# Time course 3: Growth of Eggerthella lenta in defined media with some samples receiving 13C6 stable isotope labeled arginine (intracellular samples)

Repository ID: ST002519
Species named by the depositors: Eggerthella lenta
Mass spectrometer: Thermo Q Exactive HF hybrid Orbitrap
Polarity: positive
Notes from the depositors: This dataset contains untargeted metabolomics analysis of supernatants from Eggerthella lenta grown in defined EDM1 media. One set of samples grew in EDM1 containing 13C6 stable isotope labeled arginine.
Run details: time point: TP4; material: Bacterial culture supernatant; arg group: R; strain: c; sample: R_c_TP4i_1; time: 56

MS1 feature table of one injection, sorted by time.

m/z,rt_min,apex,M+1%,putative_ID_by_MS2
134.0813,2.15,1.0e6,4,C5H12NO3+
74.0965,2.16,1.9e7,-,
97.9689,2.20,5.8e6,-,
158.0271,2.20,5.3e6,-,
72.0809,2.25,8.3e5,-,
97.9689,2.26,6.2e6,-,
132.1021,2.26,2.2e6,-,
103.9557,2.26,1.4e6,-,
316.3212,2.26,4.8e5,21,
102.1278,2.27,5.8e5,-,
87.0917,2.32,1.2e6,-,C4H11N2+
74.0965,2.33,1.9e7,-,
97.9689,2.33,6.2e6,-,
158.0272,2.33,6.1e6,-,
95.9735,2.33,4.2e5,-,
103.9556,2.33,1.4e6,-,
332.3161,2.33,6.3e5,22,
102.1278,2.33,5.7e5,-,
158.0272,2.35,4.8e6,-,
72.0809,2.35,9.2e5,-,
288.2899,2.36,2.8e6,17,
74.0965,2.42,1.8e7,-,
74.0965,2.46,1.7e7,-,
304.2849,2.47,2.8e6,18,C17H38NO3+
130.1592,2.49,1.2e6,9,
60.0446,2.49,5.4e5,-,
97.9689,2.49,6.1e6,-,
158.0272,2.49,6.1e6,-,
272.2950,2.49,8.8e5,18,
74.0965,2.53,1.7e7,-,
74.0965,2.59,1.8e7,-,
158.0272,2.59,5.4e6,-,
88.0758,2.60,6.2e5,-,
98.5121,2.61,9.6e5,-,
86.0965,2.61,7.8e5,-,C5H12N+
244.2638,2.63,3.7e6,16,C15H34NO+
288.2900,2.64,3.8e6,19,
86.0965,2.65,8.1e5,-,C5H12N+
74.0966,2.67,1.3e7,-,
132.1021,2.68,2.3e6,-,
87.0918,2.70,1.1e6,-,
103.9557,2.70,1.1e6,-,
72.0809,2.70,7.8e5,-,
61.0399,2.70,4.3e5,-,
98.5121,2.75,9.0e5,-,
72.0809,2.75,6.7e5,-,
74.0965,2.76,1.6e7,-,
158.0272,2.80,5.4e6,-,
113.9638,2.80,2.6e6,-,
144.9823,2.87,1.0e7,-,
146.9805,2.87,4.5e6,-,
103.9557,2.87,1.1e6,-,
158.0272,2.90,5.9e6,-,
97.9689,2.91,5.3e6,-,
113.9638,2.91,2.9e6,-,
87.0918,2.91,1.1e6,-,
72.0809,2.91,7.6e5,-,
329.3165,2.92,7.4e5,25,
74.0965,2.94,1.4e7,-,
158.0271,2.94,5.6e6,-,
141.9587,2.97,2.5e7,-,
74.0965,2.97,1.7e7,-,
97.9688,2.97,5.0e6,-,
87.0918,2.97,9.9e5,-,
86.0965,2.97,7.3e5,-,
60.0446,2.97,5.4e5,-,
103.9556,2.98,1.0e6,2,
88.0758,2.98,5.7e5,-,
158.0271,3.03,5.2e6,-,
72.0809,3.04,6.8e5,-,
132.1021,3.06,2.1e6,-,
87.0917,3.06,1.0e6,-,C4H11N2+
74.0965,3.07,1.6e7,4,
158.1178,3.07,1.8e6,-,C8H16NO2+
158.0272,3.10,5.6e6,-,
98.5121,3.12,8.4e5,-,
72.0809,3.12,7.8e5,-,
87.0918,3.13,1.0e6,-,C4H11N2+
97.9689,3.16,5.0e6,-,
158.0272,3.17,5.4e6,-,
132.1021,3.17,2.1e6,-,
301.2852,3.17,1.8e6,18,
74.0965,3.22,1.5e7,-,
356.2798,3.22,1.0e6,20,C20H38NO4+
138.0915,3.22,9.9e5,-,C8H12NO+
77.0389,3.22,5.6e5,-,
98.5121,3.26,8.7e5,-,
86.0965,3.27,7.6e5,-,
74.0965,3.28,1.6e7,-,
132.1021,3.28,2.3e6,-,
74.0965,3.35,1.5e7,-,
97.9688,3.35,4.8e6,-,
237.0058,3.35,1.4e6,6,
102.1278,3.35,7.5e5,-,C6H16N+
72.0809,3.35,7.3e5,-,
98.5121,3.35,7.6e5,-,
74.0965,3.41,1.6e7,-,
132.1021,3.41,1.9e6,-,
102.1278,3.43,9.4e5,9,C6H16N+
139.0504,3.43,5.4e5,9,
